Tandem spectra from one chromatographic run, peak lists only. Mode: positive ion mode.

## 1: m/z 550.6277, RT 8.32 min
- 80.9168 | 34
- 83.0540 | 20
- 155.0784 | 25
- 175.0432 | 20
- 203.0858 | 24
- 291.1067 | 21
- 296.3464 | 23
- 298.3362 | 80
- 299.0504 | 24
- 323.1729 | 24
- 327.2166 | 22
- 347.7886 | 24
- 382.1349 | 21
- 384.7423 | 24
- 433.2967 | 28
- 463.3687 | 22
- 517.4830 | 27
- 550.6273 | 999

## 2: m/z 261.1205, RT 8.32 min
- 125.0700 | 439
- 130.0477 | 999
- 133.0393 | 707
- 174.9861 | 658
- 203.0460 | 853
- 214.8585 | 804
- 215.0417 | 804
- 215.1455 | 804

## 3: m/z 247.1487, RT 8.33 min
- 80.9171 | 48
- 124.0608 | 999
- 125.0653 | 121
- 148.0635 | 67
- 206.1249 | 67

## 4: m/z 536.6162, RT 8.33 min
- 119.9657 | 36
- 123.0908 | 34
- 163.0539 | 36
- 184.8667 | 44
- 249.1656 | 31
- 282.2652 | 66
- 284.3152 | 186
- 327.1221 | 31
- 346.7873 | 30
- 355.0645 | 47
- 391.0982 | 33
- 401.1735 | 38
- 424.9379 | 30
- 454.9442 | 34
- 489.8589 | 31
- 521.0825 | 38
- 533.3736 | 30
- 536.6143 | 999

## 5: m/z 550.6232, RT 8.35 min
- 107.9403 | 29
- 122.0739 | 32
- 151.0163 | 39
- 160.9574 | 30
- 179.0534 | 36
- 181.0698 | 28
- 184.8726 | 39
- 188.8923 | 36
- 249.1584 | 30
- 281.1548 | 32
- 298.3339 | 126
- 299.3304 | 53
- 321.1834 | 28
- 334.1491 | 32
- 356.1828 | 37
- 470.3505 | 28
- 548.5491 | 35
- 550.6276 | 999

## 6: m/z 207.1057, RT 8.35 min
- 83.0283 | 135
- 107.9405 | 79
- 132.9622 | 91
- 140.0422 | 79
- 148.0625 | 200
- 150.0419 | 115
- 163.0532 | 91
- 165.0954 | 552
- 166.0848 | 197
- 190.9755 | 106
- 207.1063 | 999

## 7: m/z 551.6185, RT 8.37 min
- 83.0525 | 787
- 97.0711 | 606
- 107.0567 | 575
- 172.9579 | 621
- 184.8659 | 651
- 190.8904 | 817
- 205.0201 | 575
- 211.0748 | 999
- 283.1329 | 606
- 298.3293 | 863
- 299.3540 | 575
- 323.1384 | 999
- 326.9251 | 575
- 354.2175 | 741
- 355.9617 | 590
- 358.2003 | 590
- 487.4044 | 606
- 549.1689 | 666

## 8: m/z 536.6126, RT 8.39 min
- 80.9165 | 28
- 123.0152 | 37
- 138.8849 | 29
- 177.0746 | 31
- 181.0629 | 27
- 182.9722 | 33
- 196.9675 | 33
- 222.9835 | 42
- 252.0046 | 34
- 284.3162 | 59
- 293.2676 | 27
- 302.0500 | 31
- 371.1115 | 31
- 462.7074 | 29
- 471.7864 | 37
- 533.4219 | 55
- 534.4998 | 27
- 536.6106 | 999

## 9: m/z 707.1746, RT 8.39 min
- 93.0370 | 56
- 125.0727 | 47
- 175.1161 | 47
- 279.0447 | 53
- 342.7584 | 56
- 355.0605 | 90
- 360.7545 | 55
- 371.0918 | 82
- 373.0934 | 47
- 446.1310 | 49
- 461.2199 | 47
- 506.0160 | 47
- 548.0622 | 50
- 629.5806 | 59
- 704.4996 | 62
- 704.5574 | 49
- 705.4142 | 66
- 707.1741 | 999

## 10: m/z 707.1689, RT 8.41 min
- 123.0143 | 28
- 237.0930 | 19
- 266.9822 | 26
- 281.0402 | 22
- 285.0516 | 20
- 314.8792 | 19
- 357.0648 | 44
- 362.0188 | 19
- 373.0918 | 22
- 374.0876 | 33
- 375.0982 | 19
- 393.1440 | 20
- 393.2363 | 22
- 431.0730 | 22
- 447.1065 | 32
- 704.5175 | 20
- 705.5298 | 32
- 707.1711 | 999

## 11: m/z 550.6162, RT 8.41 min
- 87.0096 | 745
- 123.0880 | 745
- 197.0556 | 643
- 212.9874 | 778
- 215.0155 | 762
- 279.1465 | 677
- 282.0403 | 846
- 297.3323 | 677
- 298.3330 | 999
- 342.7599 | 660
- 345.7870 | 677
- 361.2597 | 643
- 413.8142 | 846
- 423.0493 | 711
- 453.3082 | 694
- 479.2234 | 660
- 503.3657 | 677
- 548.6155 | 982

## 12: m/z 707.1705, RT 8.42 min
- 149.0198 | 13
- 207.0145 | 11
- 281.0378 | 12
- 283.0339 | 9
- 343.0034 | 10
- 355.0536 | 16
- 356.0682 | 11
- 357.0628 | 18
- 365.1518 | 9
- 371.1199 | 8
- 373.0898 | 17
- 431.0804 | 9
- 447.1140 | 22
- 572.7507 | 8
- 658.5757 | 9
- 704.5648 | 12
- 705.3759 | 11
- 707.1705 | 999

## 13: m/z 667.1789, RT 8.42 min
- 147.0374 | 256
- 207.0141 | 248
- 209.0573 | 193
- 221.0670 | 251
- 239.0837 | 338
- 240.0835 | 193
- 266.9842 | 320
- 284.9947 | 169
- 299.0518 | 201
- 341.0060 | 280
- 355.0584 | 225
- 357.0512 | 230
- 360.0146 | 238
- 361.0146 | 185
- 429.0802 | 999
- 430.0893 | 597
- 431.0794 | 420
- 489.0488 | 209

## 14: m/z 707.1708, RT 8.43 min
- 149.0233 | 9
- 223.0451 | 11
- 223.0800 | 7
- 266.9834 | 6
- 281.0353 | 9
- 311.1351 | 9
- 355.0667 | 9
- 357.0625 | 8
- 371.0982 | 13
- 372.0958 | 18
- 373.0874 | 23
- 429.0802 | 13
- 430.0742 | 13
- 432.0879 | 10
- 446.1138 | 7
- 447.1149 | 19
- 705.3242 | 7
- 707.1702 | 999

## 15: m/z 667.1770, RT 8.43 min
- 221.0657 | 585
- 239.0829 | 363
- 266.9814 | 214
- 281.0367 | 166
- 284.9897 | 158
- 299.0499 | 244
- 339.2140 | 200
- 341.0038 | 746
- 349.1509 | 197
- 355.0589 | 155
- 357.0606 | 205
- 359.0330 | 333
- 360.0215 | 314
- 391.3816 | 191
- 429.0831 | 999
- 430.0858 | 380
- 431.0753 | 200
- 508.4214 | 216

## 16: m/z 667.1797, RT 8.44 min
- 123.0123 | 227
- 149.0207 | 393
- 207.0143 | 169
- 223.0488 | 166
- 239.0733 | 169
- 267.9915 | 230
- 311.1321 | 200
- 311.2820 | 292
- 325.9886 | 166
- 339.2198 | 363
- 341.0137 | 209
- 355.0617 | 353
- 359.0094 | 188
- 361.0169 | 163
- 419.1753 | 197
- 429.0863 | 999
- 430.0822 | 234
- 431.0759 | 492

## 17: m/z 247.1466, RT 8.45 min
- 124.0609 | 999
- 125.0639 | 104
- 148.0643 | 63
- 165.0909 | 54
- 206.1199 | 46

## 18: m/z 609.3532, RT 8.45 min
- 153.0327 | 824
- 162.0020 | 634
- 164.0947 | 608
- 164.9967 | 742
- 184.8657 | 756
- 195.0758 | 554
- 202.9064 | 554
- 234.0773 | 580
- 237.0912 | 634
- 275.1505 | 580
- 284.8156 | 554
- 327.8160 | 580
- 328.9184 | 567
- 355.0854 | 675
- 430.7142 | 594
- 594.3320 | 567
- 607.2867 | 999
- 607.3858 | 770

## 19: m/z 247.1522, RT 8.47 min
- 124.0610 | 999
- 125.0636 | 133
- 206.1222 | 67
- 247.1511 | 256

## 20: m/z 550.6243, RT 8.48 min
- 82.9129 | 18
- 99.0103 | 17
- 107.9394 | 16
- 124.0951 | 20
- 126.9497 | 16
- 179.0470 | 18
- 181.0653 | 23
- 191.0024 | 23
- 191.0855 | 29
- 208.8761 | 24
- 211.0814 | 20
- 298.3343 | 126
- 299.3365 | 28
- 402.9300 | 20
- 411.2225 | 17
- 529.4868 | 17
- 530.8687 | 19
- 550.6285 | 999

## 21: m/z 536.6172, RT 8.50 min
- 80.9146 | 46
- 87.0538 | 44
- 169.9595 | 44
- 178.9411 | 56
- 184.8667 | 68
- 203.0804 | 56
- 232.9563 | 48
- 245.0318 | 43
- 268.1136 | 44
- 282.2649 | 67
- 284.3182 | 63
- 285.3262 | 63
- 293.1592 | 40
- 302.8000 | 47
- 360.0949 | 41
- 380.2446 | 49
- 533.4576 | 46
- 536.6096 | 999

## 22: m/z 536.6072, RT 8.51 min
- 97.0697 | 39
- 149.0270 | 38
- 162.0374 | 33
- 163.0184 | 33
- 181.0598 | 36
- 287.1871 | 35
- 299.3011 | 35
- 320.9556 | 39
- 368.2600 | 41
- 369.1432 | 35
- 372.0914 | 42
- 411.1916 | 39
- 439.1597 | 33
- 442.2062 | 33
- 477.3038 | 38
- 534.3931 | 55
- 534.9510 | 38
- 536.6118 | 999

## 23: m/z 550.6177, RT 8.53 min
- 124.0192 | 208
- 127.0488 | 451
- 190.8880 | 203
- 191.0446 | 228
- 251.0725 | 218
- 295.1081 | 259
- 295.1354 | 203
- 298.3306 | 999
- 334.1619 | 188
- 365.1379 | 259
- 370.2047 | 228
- 378.1526 | 233
- 432.3650 | 208
- 489.3104 | 330
- 497.2776 | 254
- 547.4306 | 325
- 548.4012 | 426
- 548.4670 | 325

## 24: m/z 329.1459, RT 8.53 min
- 82.9093 | 666
- 111.0551 | 666
- 123.0143 | 539
- 133.0402 | 476
- 151.0873 | 586
- 162.8839 | 492
- 165.0324 | 777
- 182.0879 | 523
- 183.0438 | 507
- 197.0611 | 650
- 227.1359 | 492
- 253.2029 | 555
- 256.1088 | 476
- 268.2527 | 476
- 284.7984 | 999
- 287.1495 | 634
- 327.2305 | 492
- 327.3260 | 602

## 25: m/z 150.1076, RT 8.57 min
- 76.9653 | 78
- 107.0449 | 56
- 121.0603 | 58
- 122.0698 | 66
- 123.0592 | 97
- 135.0777 | 132
- 150.1073 | 999

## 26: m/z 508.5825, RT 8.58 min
- 82.9143 | 92
- 107.9389 | 112
- 111.0626 | 97
- 123.0167 | 193
- 137.0285 | 121
- 147.9777 | 107
- 151.0144 | 92
- 244.8271 | 92
- 256.2926 | 104
- 280.1128 | 92
- 281.1641 | 124
- 284.7927 | 104
- 285.1073 | 102
- 295.1017 | 97
- 347.7943 | 97
- 378.2588 | 97
- 459.7979 | 99
- 508.5752 | 999

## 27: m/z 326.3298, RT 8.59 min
- 82.9126 | 31
- 121.0756 | 34
- 123.0149 | 27
- 137.0739 | 43
- 181.0667 | 25
- 183.0422 | 46
- 197.0626 | 35
- 205.0508 | 24
- 209.0560 | 31
- 233.1420 | 37
- 254.0874 | 27
- 265.1212 | 23
- 266.1280 | 28
- 267.1418 | 30
- 269.1186 | 24
- 284.3121 | 36
- 288.9940 | 24
- 326.3308 | 999

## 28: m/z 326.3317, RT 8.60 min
- 80.9163 | 31
- 95.0553 | 23
- 98.0304 | 20
- 111.0522 | 21
- 163.0488 | 30
- 163.0922 | 19
- 197.0558 | 19
- 244.8813 | 23
- 255.1012 | 20
- 261.8816 | 31
- 263.1927 | 23
- 265.0894 | 20
- 284.3140 | 69
- 286.8955 | 20
- 290.1702 | 37
- 304.9631 | 23
- 324.3149 | 45
- 326.3309 | 999

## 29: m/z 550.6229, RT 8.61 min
- 123.0540 | 22
- 135.0924 | 18
- 151.1201 | 21
- 240.1221 | 20
- 277.1365 | 18
- 296.3210 | 33
- 298.1490 | 19
- 298.3336 | 73
- 299.0932 | 27
- 299.3364 | 22
- 377.1210 | 21
- 379.1727 | 18
- 395.9651 | 20
- 407.1570 | 22
- 422.9758 | 27
- 480.7943 | 19
- 497.2642 | 18
- 550.6263 | 999

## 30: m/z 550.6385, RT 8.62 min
- 95.0574 | 153
- 124.9941 | 142
- 134.0855 | 167
- 183.0501 | 167
- 192.0519 | 149
- 209.0943 | 142
- 237.1005 | 171
- 243.0933 | 145
- 269.0035 | 160
- 273.1251 | 185
- 298.3319 | 999
- 299.3365 | 349
- 347.2474 | 156
- 361.2276 | 182
- 419.1507 | 160
- 547.3925 | 167
- 548.5750 | 178
- 548.6173 | 149

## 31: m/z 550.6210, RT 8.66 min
- 137.1084 | 16
- 169.0657 | 15
- 191.0514 | 22
- 206.0674 | 14
- 221.0990 | 16
- 244.8323 | 16
- 263.1550 | 20
- 289.0915 | 14
- 298.3349 | 100
- 299.3310 | 16
- 321.2908 | 17
- 345.1705 | 17
- 390.8485 | 17
- 407.1908 | 16
- 497.1837 | 17
- 503.2838 | 18
- 516.5531 | 21
- 550.6257 | 999

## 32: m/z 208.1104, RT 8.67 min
- 76.9718 | 312
- 80.9201 | 567
- 82.9148 | 208
- 95.0560 | 224
- 124.0596 | 336
- 148.0558 | 240
- 150.0460 | 288
- 162.9587 | 328
- 165.0932 | 863
- 166.0748 | 999
- 180.0931 | 184
- 189.1426 | 296
- 192.0884 | 264
- 208.1078 | 328

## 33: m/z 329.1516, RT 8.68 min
- 101.0330 | 214
- 123.0546 | 214
- 137.0323 | 207
- 148.1009 | 107
- 179.0461 | 196
- 197.0605 | 231
- 211.1172 | 127
- 225.1666 | 176
- 233.0959 | 107
- 233.1312 | 124
- 256.1160 | 124
- 287.0358 | 155
- 307.0608 | 121
- 309.2305 | 127
- 327.1543 | 214
- 327.1752 | 234
- 327.3351 | 696
- 329.1501 | 999

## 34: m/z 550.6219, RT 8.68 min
- 108.0271 | 25
- 123.0190 | 27
- 194.1088 | 18
- 211.0763 | 29
- 250.0643 | 16
- 266.8683 | 16
- 267.1106 | 20
- 278.1097 | 21
- 298.3323 | 117
- 299.3429 | 33
- 307.1535 | 18
- 309.1596 | 16
- 349.1465 | 28
- 505.4258 | 15
- 517.4888 | 15
- 547.2745 | 17
- 548.6185 | 18
- 550.6263 | 999

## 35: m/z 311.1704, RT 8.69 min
- 100.0467 | 909
- 123.0150 | 696
- 127.0504 | 527
- 128.0804 | 404
- 135.0963 | 426
- 137.0371 | 460
- 141.0693 | 460
- 153.1384 | 449
- 160.0573 | 449
- 181.0642 | 830
- 196.1187 | 460
- 198.2088 | 606
- 249.0913 | 460
- 272.8653 | 438
- 293.2688 | 887
- 309.1201 | 999
- 309.1593 | 673
- 309.1974 | 471

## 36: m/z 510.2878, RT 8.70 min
- 99.0499 | 50
- 121.0343 | 66
- 124.9941 | 97
- 138.8828 | 55
- 163.0521 | 50
- 183.0747 | 58
- 203.0948 | 64
- 209.0674 | 50
- 219.0782 | 50
- 256.2880 | 76
- 283.2698 | 67
- 284.3139 | 103
- 295.1598 | 53
- 336.9771 | 67
- 396.9412 | 61
- 453.2798 | 51
- 507.2427 | 86
- 508.5796 | 999

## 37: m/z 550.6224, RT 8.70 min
- 151.0632 | 14
- 191.0072 | 21
- 205.1773 | 31
- 235.0311 | 14
- 245.0782 | 13
- 256.2216 | 16
- 298.3347 | 80
- 299.3358 | 35
- 383.1796 | 14
- 409.2287 | 20
- 414.7611 | 15
- 417.1096 | 13
- 448.8464 | 17
- 463.2755 | 18
- 520.6874 | 18
- 546.8675 | 16
- 547.4479 | 17
- 550.6267 | 999

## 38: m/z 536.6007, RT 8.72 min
- 110.0022 | 404
- 123.0147 | 646
- 151.0443 | 636
- 190.9848 | 485
- 198.8432 | 515
- 237.0903 | 404
- 241.0735 | 414
- 248.1503 | 414
- 249.0979 | 414
- 282.2646 | 999
- 285.1477 | 575
- 293.1736 | 424
- 306.1634 | 515
- 477.2765 | 535
- 492.8935 | 424
- 493.9978 | 424
- 533.4548 | 525
- 534.4332 | 444

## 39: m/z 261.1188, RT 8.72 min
- 101.0319 | 79
- 109.0016 | 51
- 126.9420 | 53
- 138.0782 | 59
- 139.0882 | 45
- 165.0672 | 53
- 181.9071 | 53
- 216.1294 | 67
- 236.8845 | 57
- 246.1281 | 67
- 261.1158 | 999

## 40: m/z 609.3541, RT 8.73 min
- 123.0176 | 548
- 153.0294 | 616
- 162.9244 | 548
- 172.0191 | 548
- 181.0656 | 548
- 221.0667 | 616
- 270.2392 | 602
- 273.1143 | 671
- 323.1344 | 835
- 335.2611 | 548
- 339.1692 | 726
- 343.1766 | 575
- 427.2294 | 602
- 454.1075 | 630
- 491.2443 | 698
- 572.4102 | 548
- 607.3501 | 999
- 607.4090 | 589

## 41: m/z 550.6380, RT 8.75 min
- 81.0385 | 147
- 97.0721 | 175
- 139.1225 | 151
- 180.1031 | 158
- 223.9241 | 144
- 237.0917 | 158
- 271.1027 | 165
- 296.3132 | 200
- 297.1597 | 144
- 298.3335 | 999
- 310.8306 | 175
- 335.1441 | 151
- 381.1871 | 203
- 383.1700 | 175
- 434.2131 | 144
- 507.2662 | 144
- 544.7891 | 168
- 548.6048 | 252

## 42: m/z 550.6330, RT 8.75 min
- 133.9693 | 11
- 137.0325 | 15
- 157.0647 | 11
- 181.0624 | 21
- 237.1011 | 11
- 251.1174 | 12
- 253.1285 | 15
- 298.3340 | 80
- 299.3338 | 21
- 335.1306 | 12
- 337.0931 | 13
- 347.9243 | 11
- 353.1616 | 16
- 361.2071 | 11
- 365.1315 | 14
- 450.1586 | 12
- 548.3766 | 13
- 550.6274 | 999

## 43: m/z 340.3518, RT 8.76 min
- 81.0358 | 71
- 95.0546 | 58
- 97.0726 | 74
- 100.0477 | 60
- 111.0902 | 99
- 114.0640 | 56
- 122.0759 | 48
- 125.0702 | 50
- 135.0925 | 89
- 149.1132 | 70
- 156.1162 | 47
- 283.2611 | 61
- 303.2927 | 126
- 304.3016 | 81
- 321.3055 | 287
- 322.3089 | 95
- 338.3332 | 999
- 340.3469 | 387

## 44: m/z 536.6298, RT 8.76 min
- 80.9153 | 475
- 123.0154 | 634
- 146.8903 | 487
- 203.0502 | 560
- 239.0701 | 487
- 242.1960 | 512
- 242.8282 | 548
- 277.1209 | 670
- 282.2664 | 585
- 283.2523 | 524
- 284.3162 | 999
- 300.7947 | 487
- 355.0611 | 500
- 356.0662 | 621
- 367.1569 | 512
- 377.1966 | 560
- 477.2701 | 548
- 533.3859 | 682

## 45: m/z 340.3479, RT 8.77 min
- 83.0539 | 47
- 85.0705 | 52
- 86.0306 | 42
- 95.0546 | 85
- 97.0718 | 88
- 100.0460 | 62
- 111.0557 | 52
- 114.0635 | 82
- 121.0762 | 49
- 123.0900 | 58
- 128.0801 | 61
- 149.1086 | 59
- 163.1262 | 43
- 303.2957 | 118
- 321.3056 | 275
- 322.3058 | 83
- 338.3321 | 999
- 340.3474 | 472

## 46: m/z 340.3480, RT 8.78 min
- 97.0702 | 69
- 109.0736 | 63
- 123.0903 | 43
- 128.0789 | 42
- 149.1114 | 93
- 282.2637 | 58
- 303.2935 | 88
- 304.3037 | 58
- 321.3021 | 191
- 322.3080 | 121
- 338.3329 | 999
- 340.3467 | 883

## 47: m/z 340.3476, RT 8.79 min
- 81.0395 | 18
- 83.0538 | 58
- 85.0721 | 25
- 93.0417 | 19
- 97.0719 | 52
- 107.0595 | 19
- 109.0716 | 29
- 111.0896 | 18
- 135.0925 | 31
- 139.0857 | 21
- 303.2962 | 48
- 321.3042 | 90
- 322.3080 | 74
- 338.3319 | 433
- 340.3479 | 999

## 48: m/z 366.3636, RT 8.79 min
- 80.9160 | 128
- 81.0407 | 115
- 83.0176 | 103
- 83.0535 | 194
- 95.0547 | 57
- 97.0719 | 85
- 109.0724 | 56
- 135.0932 | 72
- 151.0414 | 66
- 237.1015 | 75
- 254.2309 | 71
- 304.2461 | 62
- 324.3310 | 80
- 331.3294 | 156
- 336.8802 | 59
- 349.3430 | 200
- 350.3445 | 221
- 366.3632 | 999

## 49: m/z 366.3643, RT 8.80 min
- 81.0401 | 38
- 82.9166 | 37
- 83.0534 | 43
- 86.0314 | 30
- 95.0574 | 46
- 97.0718 | 51
- 109.0745 | 66
- 121.0746 | 55
- 123.0144 | 30
- 128.0816 | 32
- 139.0848 | 31
- 167.1241 | 41
- 221.0977 | 35
- 309.1196 | 33
- 331.3304 | 59
- 349.3380 | 173
- 350.3449 | 66
- 366.3643 | 999

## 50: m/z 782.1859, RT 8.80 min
- 97.0709 | 243
- 123.0242 | 300
- 178.9846 | 393
- 179.9825 | 243
- 184.0540 | 398
- 255.0683 | 260
- 301.2534 | 318
- 323.0956 | 318
- 344.8102 | 306
- 367.1586 | 456
- 382.1487 | 306
- 385.1644 | 277
- 553.2950 | 248
- 566.3621 | 266
- 661.6241 | 289
- 748.6161 | 277
- 780.5511 | 300
- 782.1927 | 999

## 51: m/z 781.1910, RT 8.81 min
- 123.0938 | 123
- 194.9807 | 103
- 225.0447 | 123
- 267.1096 | 177
- 282.0435 | 118
- 309.1141 | 128
- 327.2142 | 157
- 336.8172 | 103
- 371.0864 | 175
- 372.1010 | 118
- 442.2067 | 103
- 481.2090 | 146
- 615.2379 | 108
- 778.3840 | 126
- 778.5523 | 146
- 779.4011 | 108
- 779.5386 | 180
- 781.1910 | 999

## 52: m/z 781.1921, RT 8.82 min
- 189.1507 | 30
- 202.1085 | 30
- 209.0090 | 35
- 263.0727 | 32
- 266.9912 | 39
- 284.0357 | 46
- 300.0499 | 30
- 335.0751 | 30
- 355.0610 | 42
- 380.1487 | 33
- 415.0255 | 33
- 446.1154 | 45
- 449.2986 | 37
- 467.2693 | 30
- 599.1377 | 32
- 661.3369 | 35
- 779.5438 | 32
- 781.1906 | 999

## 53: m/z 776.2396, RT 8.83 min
- 110.9804 | 305
- 123.0889 | 323
- 184.8696 | 396
- 266.9876 | 451
- 282.0327 | 402
- 284.9916 | 305
- 297.0745 | 305
- 299.0490 | 761
- 341.0125 | 639
- 355.0581 | 999
- 356.0618 | 585
- 359.0163 | 329
- 371.0963 | 975
- 410.7482 | 292
- 429.0858 | 378
- 605.3870 | 299
- 637.5450 | 299
- 773.6719 | 372

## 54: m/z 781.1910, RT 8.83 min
- 178.9784 | 19
- 223.0394 | 28
- 266.9862 | 23
- 275.1562 | 19
- 281.0408 | 50
- 344.7792 | 19
- 355.0663 | 19
- 356.0612 | 29
- 371.0929 | 54
- 373.0815 | 42
- 445.1127 | 25
- 448.1024 | 19
- 505.0999 | 23
- 533.4008 | 19
- 741.7393 | 20
- 779.4357 | 22
- 779.5302 | 19
- 781.1902 | 999

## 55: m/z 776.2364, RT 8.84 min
- 149.0227 | 192
- 207.0148 | 252
- 223.0467 | 488
- 225.0251 | 234
- 266.9900 | 348
- 281.0367 | 362
- 284.9981 | 217
- 299.0518 | 228
- 355.0594 | 509
- 356.0615 | 457
- 359.0192 | 337
- 371.0914 | 999
- 372.0942 | 263
- 429.0787 | 186
- 445.1182 | 279
- 447.1149 | 188
- 503.1093 | 279
- 773.6265 | 275

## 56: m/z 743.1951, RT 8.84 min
- 147.0424 | 674
- 149.0218 | 193
- 207.0155 | 251
- 221.0686 | 383
- 239.0784 | 397
- 281.0385 | 748
- 299.0507 | 999
- 300.0486 | 520
- 341.0002 | 297
- 342.0105 | 202
- 344.9716 | 307
- 355.0601 | 249
- 359.0270 | 228
- 360.0177 | 225
- 429.0855 | 323
- 430.0880 | 397
- 503.1041 | 251
- 504.1033 | 397

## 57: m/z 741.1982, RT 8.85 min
- 147.0437 | 317
- 149.0223 | 352
- 207.0140 | 141
- 221.0654 | 187
- 225.0246 | 151
- 281.0397 | 449
- 299.0497 | 999
- 300.0495 | 357
- 301.0490 | 291
- 355.0600 | 391
- 359.0222 | 393
- 415.0332 | 130
- 429.0805 | 443
- 430.0829 | 195
- 431.0772 | 183
- 503.1049 | 793
- 504.1034 | 566
- 505.1052 | 202

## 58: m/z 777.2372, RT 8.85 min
- 149.0217 | 212
- 207.0125 | 300
- 223.0468 | 650
- 225.0268 | 264
- 266.9860 | 508
- 281.0392 | 437
- 284.9980 | 218
- 298.0721 | 191
- 299.0516 | 324
- 341.0021 | 261
- 355.0601 | 999
- 356.0606 | 221
- 357.0587 | 190
- 359.0188 | 293
- 371.0937 | 532
- 372.0923 | 283
- 373.0903 | 191
- 445.1154 | 296

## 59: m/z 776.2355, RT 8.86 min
- 207.0187 | 134
- 223.0494 | 242
- 225.0248 | 137
- 266.9832 | 245
- 281.0404 | 202
- 285.0013 | 134
- 341.0119 | 140
- 355.0589 | 451
- 356.0603 | 253
- 359.0185 | 137
- 371.0922 | 999
- 372.0935 | 341
- 373.0829 | 100
- 429.0802 | 183
- 445.1152 | 400
- 446.1180 | 229
- 503.1015 | 202
- 504.1047 | 125

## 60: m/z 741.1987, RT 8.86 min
- 147.0427 | 588
- 149.0244 | 283
- 207.0163 | 221
- 225.0272 | 394
- 239.0803 | 428
- 265.0056 | 341
- 268.9835 | 204
- 281.0381 | 360
- 282.0427 | 360
- 299.0490 | 999
- 300.0506 | 329
- 356.0652 | 250
- 359.0201 | 262
- 360.0179 | 271
- 415.0261 | 283
- 429.0846 | 552
- 503.1075 | 315
- 504.0999 | 216

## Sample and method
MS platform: maXis
Study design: Evaluation of a fecal sampling kit by LC-MS, comparing swab storage solutions of 95% versus 100% ethanol. Kit components (swabs, solutions) and solvents were run as blanks alongside human fecal swab samples.
Run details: run type: blank
Title: 20200205 FecalKit LCMS Evaluation
Repository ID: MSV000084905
